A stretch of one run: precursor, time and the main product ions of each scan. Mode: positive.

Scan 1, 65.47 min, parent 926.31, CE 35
451.0060 0.231;
542.6072 0.513;
581.4400 0.278;
640.1855 0.289;
778.9778 0.742;
808.5919 0.302;
843.8700 0.387;
905.5977 0.228;
908.1616 1.000

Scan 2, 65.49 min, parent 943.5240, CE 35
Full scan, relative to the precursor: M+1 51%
443.4219 0.326;
600.8392 0.461;
798.5065 1.000;
799.5342 0.326;
903.8080 0.411

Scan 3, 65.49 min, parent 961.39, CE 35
298.2083 0.320;
600.6010 1.000;
705.9902 0.240;
900.5195 0.836;
959.3945 0.472

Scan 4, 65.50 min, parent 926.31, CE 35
318.7629 0.538;
778.8549 1.000

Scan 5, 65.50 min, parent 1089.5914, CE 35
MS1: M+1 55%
615.3520 1.000

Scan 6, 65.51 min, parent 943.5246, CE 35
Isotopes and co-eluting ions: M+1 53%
423.4969 0.460;
441.3639 0.479;
599.2439 0.586;
605.5933 0.330;
616.5790 0.266;
617.1946 0.221;
709.5732 0.260;
781.0124 0.194;
797.2403 1.000;
797.9286 0.076;
850.7586 0.076

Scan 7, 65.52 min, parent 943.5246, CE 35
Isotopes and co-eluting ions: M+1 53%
441.1961 0.323;
442.2488 0.219;
566.6853 0.244;
601.9031 1.000;
799.9081 0.819;
835.2426 0.500

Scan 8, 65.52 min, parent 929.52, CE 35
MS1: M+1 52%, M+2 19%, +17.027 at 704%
286.7381 1.000;
570.4484 0.956;
823.8697 0.659

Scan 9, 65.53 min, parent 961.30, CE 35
406.1520 0.286;
599.3522 0.689;
615.9831 0.287;
617.0667 0.280;
811.5342 0.512;
814.2396 0.356;
907.6679 1.000;
931.3898 0.265

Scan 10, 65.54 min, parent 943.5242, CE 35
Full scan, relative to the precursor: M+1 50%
500.8491 0.590;
782.7097 0.698;
797.3957 1.000

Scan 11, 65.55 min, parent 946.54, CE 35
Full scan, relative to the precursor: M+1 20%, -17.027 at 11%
607.1443 0.404;
627.3333 0.578;
637.0302 0.219;
800.0949 1.000

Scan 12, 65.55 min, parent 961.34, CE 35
391.6844 0.245;
632.8666 0.121;
813.4601 0.089;
899.4107 1.000

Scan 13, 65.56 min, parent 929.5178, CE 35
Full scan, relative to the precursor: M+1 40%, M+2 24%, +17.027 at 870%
413.4980 0.671;
648.4598 1.000;
752.7734 0.640

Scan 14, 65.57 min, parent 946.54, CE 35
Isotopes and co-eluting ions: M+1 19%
452.6260 0.559;
574.4033 1.000

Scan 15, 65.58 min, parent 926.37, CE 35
356.7381 1.000;
788.3883 0.362;
872.5457 0.618

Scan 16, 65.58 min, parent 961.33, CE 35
563.8936 1.000;
715.1142 0.582

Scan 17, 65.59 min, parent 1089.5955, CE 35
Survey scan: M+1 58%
302.7164 1.000;
413.8627 0.486;
1002.8044 0.633

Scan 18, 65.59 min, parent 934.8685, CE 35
298.4105 1.000;
400.3001 0.768

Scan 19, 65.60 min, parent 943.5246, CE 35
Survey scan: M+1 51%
405.3721 0.049;
423.3462 0.241;
424.4460 0.067;
441.2830 0.367;
442.3273 0.115;
581.3998 0.085;
599.3073 0.656;
600.3926 0.223;
605.1614 0.144;
617.0189 0.476;
618.1385 0.105;
635.0529 0.111;
763.1718 0.053;
781.1038 0.102;
797.1895 1.000;
798.2926 0.279;
925.1331 0.054

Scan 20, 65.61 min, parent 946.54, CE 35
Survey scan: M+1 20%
482.4471 0.513;
601.0781 1.000;
688.9540 0.673

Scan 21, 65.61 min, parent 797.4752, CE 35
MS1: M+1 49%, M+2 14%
423.4099 0.415;
441.2102 0.587;
581.3821 0.149;
599.4006 1.000;
616.8810 0.104;
779.1141 0.051

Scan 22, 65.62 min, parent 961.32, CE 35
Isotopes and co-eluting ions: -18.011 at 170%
287.6226 0.449;
423.1990 1.000;
566.2703 0.358;
784.3204 0.925

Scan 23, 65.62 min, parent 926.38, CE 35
758.3876 1.000

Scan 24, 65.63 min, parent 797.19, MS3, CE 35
311.1163 0.118;
391.7209 0.072;
423.5674 0.229;
440.9984 0.378;
441.6077 0.095;
581.2996 0.161;
599.4134 1.000;
728.4887 0.156

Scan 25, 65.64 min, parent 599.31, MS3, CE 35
203.3786 0.165;
214.9974 0.101;
217.1266 0.134;
255.1496 0.174;
257.2765 0.085;
269.6014 0.067;
281.2206 0.160;
351.1288 0.119;
365.1812 0.074;
377.3962 0.065;
379.3293 0.098;
405.0817 0.141;
407.2473 0.092;
421.5965 0.086;
423.4321 0.863;
441.2337 0.455;
563.3893 0.097;
581.5125 1.000

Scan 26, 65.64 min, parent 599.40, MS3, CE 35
213.1036 0.048;
247.3131 0.075;
260.8905 0.059;
309.6157 0.050;
343.6164 0.083;
351.1155 0.572;
379.4209 0.179;
405.4385 0.228;
419.3629 0.074;
423.4965 0.320;
435.6893 0.056;
441.3302 0.454;
461.2876 0.147;
471.2124 0.100;
479.1326 0.104;
503.6523 0.268;
569.2854 0.045;
581.4458 1.000

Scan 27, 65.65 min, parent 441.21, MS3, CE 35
114.6871 0.084;
186.8495 0.084;
209.5320 0.055;
231.2626 0.055;
247.3992 0.102;
269.2999 0.119;
271.4147 0.057;
287.3896 0.077;
313.3605 0.068;
423.3787 1.000

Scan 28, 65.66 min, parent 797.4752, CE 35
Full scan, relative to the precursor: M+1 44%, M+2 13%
405.4244 0.077;
423.2680 0.488;
440.7864 0.098;
441.4033 0.745;
581.4543 0.267;
599.3100 1.000;
617.1899 0.250;
635.3140 0.049

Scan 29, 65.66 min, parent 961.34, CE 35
392.4667 0.386;
423.4563 0.848;
623.5913 1.000;
671.6138 0.423;
715.5518 0.521

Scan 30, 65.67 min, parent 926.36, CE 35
335.0598 0.256;
378.6162 1.000;
599.1385 0.261

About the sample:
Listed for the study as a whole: food metagenome, blank sample
MS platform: LTQ-FT (Thermo Fisher Scientific)
This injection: organism: food metagenome; food: Tofu
Title: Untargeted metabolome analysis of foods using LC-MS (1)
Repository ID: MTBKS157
